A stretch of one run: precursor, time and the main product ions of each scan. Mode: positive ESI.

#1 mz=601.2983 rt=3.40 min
<peaks>
101.010 6
175.086 6
225.114 6
257.096 6
307.187 6
330.921 6
394.124 6
431.760 6
492.842 6
493.105 6
498.430 6
524.212 10
528.274 7
530.670 7
536.689 6
541.281 8
542.287 8
550.251 7
585.661 6
599.245 9
599.552 7
601.301 100
</peaks>

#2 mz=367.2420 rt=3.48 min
<peaks>
117.071 6
126.031 6
167.138 5
194.076 5
205.151 6
212.059 5
225.021 5
261.872 6
269.915 6
272.238 5
274.189 5
283.099 5
288.037 6
304.230 8
319.208 5
320.119 6
333.200 8
338.879 6
343.791 7
360.126 7
365.225 15
367.246 100
</peaks>

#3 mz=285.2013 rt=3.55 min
<peaks>
87.043 10
95.086 9
117.071 10
135.004 9
135.115 11
143.058 9
178.117 8
179.083 9
188.073 9
201.165 9
204.994 9
207.094 9
207.114 9
231.114 9
244.071 9
248.949 12
261.064 9
263.123 10
268.112 9
268.227 12
283.168 10
285.202 100
</peaks>

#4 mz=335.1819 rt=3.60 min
<peaks>
137.057 5
180.968 6
191.104 7
200.049 6
217.079 5
224.956 6
241.204 7
249.056 6
249.185 6
257.971 5
258.098 6
258.905 5
259.129 5
275.114 15
276.911 5
282.159 7
294.876 6
297.179 9
317.209 8
322.209 6
333.203 69
335.183 100
</peaks>

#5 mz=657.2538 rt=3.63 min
<peaks>
188.101 8
203.085 8
273.129 8
333.206 10
372.219 8
403.253 8
475.227 8
486.145 9
517.177 8
517.209 8
525.210 9
537.231 9
539.226 11
553.247 12
590.348 9
604.167 8
616.731 10
619.933 10
638.228 12
655.224 9
655.335 12
657.258 100
</peaks>

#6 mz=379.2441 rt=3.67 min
<peaks>
112.075 22
167.056 22
180.056 27
182.057 20
225.108 21
249.069 21
259.113 23
263.134 20
274.214 21
276.193 22
293.106 34
318.241 98
330.219 23
336.874 24
346.650 21
360.184 24
364.320 23
364.860 22
367.205 51
377.193 20
377.227 35
379.246 100
</peaks>

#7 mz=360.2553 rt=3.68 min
<peaks>
98.061 7
124.085 7
148.079 6
151.119 8
159.093 6
159.116 7
163.149 7
184.122 10
236.100 8
236.202 15
237.171 7
264.231 89
265.234 22
266.121 6
266.242 8
274.053 7
296.259 13
321.987 8
328.230 100
329.235 29
330.222 8
360.257 44
</peaks>

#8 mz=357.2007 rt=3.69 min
<peaks>
105.035 17
122.063 10
148.038 7
205.157 8
214.920 8
221.948 8
229.037 8
230.104 8
236.198 13
263.143 8
264.232 100
277.129 8
279.195 10
282.118 8
296.032 8
296.261 25
325.145 8
328.228 83
329.229 11
355.185 9
355.233 8
357.199 15
</peaks>

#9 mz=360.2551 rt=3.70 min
<peaks>
95.102 2
105.037 9
122.063 7
124.075 3
152.107 2
154.119 3
207.176 2
218.123 2
236.201 10
237.202 3
264.232 66
265.234 17
296.257 8
296.307 2
297.269 3
310.217 2
328.230 100
329.233 21
329.358 2
330.231 4
331.228 2
360.256 27
</peaks>

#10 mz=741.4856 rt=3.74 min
<peaks>
288.229 4
318.240 25
319.244 4
382.239 100
383.240 21
384.239 5
385.240 2
</peaks>

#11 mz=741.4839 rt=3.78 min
<peaks>
288.230 1
318.240 12
319.243 3
382.240 100
383.243 28
384.238 6
</peaks>

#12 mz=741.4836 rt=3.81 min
<peaks>
288.230 3
318.241 26
319.243 4
367.213 1
382.240 100
383.243 22
384.238 5
</peaks>

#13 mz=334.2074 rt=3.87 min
<peaks>
105.068 16
116.069 18
151.149 20
191.145 20
211.106 18
239.128 15
241.983 18
244.986 17
268.132 21
270.127 19
275.109 15
275.208 17
278.935 16
287.095 17
290.114 16
295.909 17
296.180 19
297.193 22
314.139 26
315.202 18
316.228 17
334.206 100
</peaks>

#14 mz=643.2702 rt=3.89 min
<peaks>
159.085 10
216.121 10
287.135 12
297.140 12
333.206 16
334.202 10
335.221 11
397.211 11
435.104 11
447.661 11
482.333 13
497.798 11
503.275 11
506.603 12
515.706 13
581.239 20
582.243 11
584.252 14
627.227 16
641.258 19
641.696 12
643.273 100
</peaks>

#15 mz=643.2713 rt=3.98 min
<peaks>
333.203 29
334.206 10
387.373 9
439.208 10
447.965 7
465.004 12
489.196 7
511.228 9
519.241 9
537.205 10
538.101 7
555.259 8
557.531 7
565.242 16
585.264 11
597.293 8
608.253 7
625.263 9
634.222 8
641.268 10
641.350 13
643.276 100
</peaks>

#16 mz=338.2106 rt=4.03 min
<peaks>
135.062 1
196.102 1
205.118 1
231.072 1
237.082 1
246.138 1
254.085 1
254.111 1
259.113 2
268.120 26
269.108 1
273.227 2
274.210 6
276.119 3
277.123 2
290.112 8
292.897 2
295.155 2
327.129 2
328.153 1
336.223 2
338.212 100
</peaks>

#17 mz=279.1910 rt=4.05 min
<peaks>
95.047 8
100.080 10
116.987 9
149.052 8
153.088 9
163.158 7
175.070 7
194.159 8
203.110 9
203.141 8
204.118 8
205.111 8
208.113 8
209.116 7
214.247 9
236.124 8
236.795 9
250.976 8
277.143 13
277.178 26
277.211 9
279.192 100
</peaks>

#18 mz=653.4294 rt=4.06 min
<peaks>
158.965 6
204.141 6
218.148 6
221.044 7
249.078 7
274.218 12
276.226 7
305.042 6
338.213 100
339.212 27
340.213 10
408.939 6
432.137 7
437.210 6
482.543 5
507.239 7
520.141 6
574.758 7
579.148 6
599.259 6
607.085 6
650.184 6
</peaks>

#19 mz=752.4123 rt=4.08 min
<peaks>
166.166 4
274.214 5
337.103 5
338.210 84
338.285 5
339.216 15
356.197 6
378.058 5
437.015 5
437.192 100
437.277 5
437.819 5
438.197 33
439.199 10
439.232 5
440.206 7
460.229 5
567.063 6
585.683 4
626.788 5
660.900 4
752.413 7
</peaks>

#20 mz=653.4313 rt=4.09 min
<peaks>
161.128 4
201.041 4
247.195 7
251.165 4
274.214 24
275.216 6
314.210 4
323.188 4
338.212 100
339.211 18
340.215 7
432.720 4
442.165 5
477.236 5
509.217 8
517.184 5
528.461 4
541.202 4
572.212 4
593.217 4
611.242 6
650.404 4
</peaks>

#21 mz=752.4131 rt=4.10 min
<peaks>
274.213 4
275.204 2
275.892 2
287.125 2
291.115 2
338.212 96
339.215 15
340.210 4
341.222 2
397.227 2
436.758 2
437.192 100
438.195 22
439.198 5
476.872 2
596.683 2
613.732 2
660.834 2
688.292 2
704.342 2
732.772 2
752.419 2
</peaks>

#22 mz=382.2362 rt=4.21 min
<peaks>
105.071 3
148.071 3
245.083 2
260.201 3
276.133 2
279.168 3
288.228 4
295.158 3
317.160 3
318.241 13
319.073 2
331.083 3
331.212 3
333.867 2
339.214 3
341.114 3
341.253 3
348.227 2
349.714 3
363.295 3
367.204 2
382.239 100
</peaks>

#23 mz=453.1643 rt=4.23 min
<peaks>
127.077 2
131.090 2
157.084 3
163.110 2
171.119 2
206.082 2
222.019 2
263.130 2
275.122 2
290.220 2
295.280 3
311.798 2
321.099 2
329.120 2
341.246 2
352.676 3
393.211 2
397.882 2
424.012 2
429.419 2
438.236 2
453.169 100
</peaks>

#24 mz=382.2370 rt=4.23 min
<peaks>
117.051 6
127.980 4
136.112 5
142.058 4
145.105 5
148.076 12
152.068 5
158.058 5
172.097 5
177.115 5
187.059 5
233.191 4
261.201 7
276.201 5
288.216 4
305.950 5
318.238 19
319.245 10
371.098 5
372.165 4
380.695 4
382.239 100
</peaks>

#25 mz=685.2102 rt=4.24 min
<peaks>
242.107 13
364.122 12
437.186 22
492.193 15
521.182 23
527.190 15
535.196 16
563.182 29
564.187 26
566.170 20
570.216 13
581.213 33
595.218 28
596.222 14
598.203 23
599.202 20
608.172 14
609.825 13
623.215 19
642.229 12
667.191 13
685.216 100
</peaks>

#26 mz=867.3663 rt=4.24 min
<peaks>
201.087 3
365.434 3
389.200 3
429.291 3
435.781 3
437.191 3
443.259 4
450.183 3
453.106 3
453.168 100
453.746 3
454.172 32
455.170 17
456.853 4
539.186 3
599.225 3
603.095 3
675.135 3
692.864 4
766.773 3
775.716 3
849.878 3
</peaks>

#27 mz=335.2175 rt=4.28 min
<peaks>
97.070 9
101.002 9
119.089 7
171.119 7
196.897 10
208.098 9
235.133 9
253.984 10
261.119 8
269.192 7
274.208 10
277.219 8
284.131 8
286.899 7
289.173 7
289.216 8
295.889 8
297.157 7
298.933 9
317.207 12
333.204 58
335.220 100
</peaks>

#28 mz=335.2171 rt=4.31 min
<peaks>
97.070 6
133.096 5
137.133 6
153.056 5
165.063 6
207.123 6
214.133 7
238.092 7
262.288 6
266.063 6
270.032 6
270.111 6
274.109 5
276.117 6
283.913 5
290.113 6
295.122 6
304.124 6
318.014 7
333.206 24
333.296 6
335.219 100
</peaks>

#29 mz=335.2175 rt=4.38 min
<peaks>
119.092 2
124.039 3
126.022 4
147.117 4
154.975 3
171.124 3
173.141 3
179.088 3
179.966 4
217.117 3
240.101 3
260.945 3
264.054 2
274.222 2
277.236 2
289.216 2
300.201 3
312.139 2
317.210 6
333.203 13
333.258 2
335.220 100
</peaks>

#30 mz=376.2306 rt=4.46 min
<peaks>
121.032 13
138.057 22
177.056 7
179.152 7
189.177 7
221.112 7
253.010 7
253.140 8
264.963 9
275.122 8
296.097 7
316.688 9
333.114 7
338.098 8
342.213 8
344.227 100
345.227 17
356.659 8
358.119 8
368.160 7
374.233 13
376.228 71
</peaks>

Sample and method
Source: Cyanobacteria
Instrument: maXis
Preparation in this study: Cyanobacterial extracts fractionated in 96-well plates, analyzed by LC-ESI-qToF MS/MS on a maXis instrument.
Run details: method: LC-ESI-qToF MS/MS, maXis
Title: Cyanobacteria
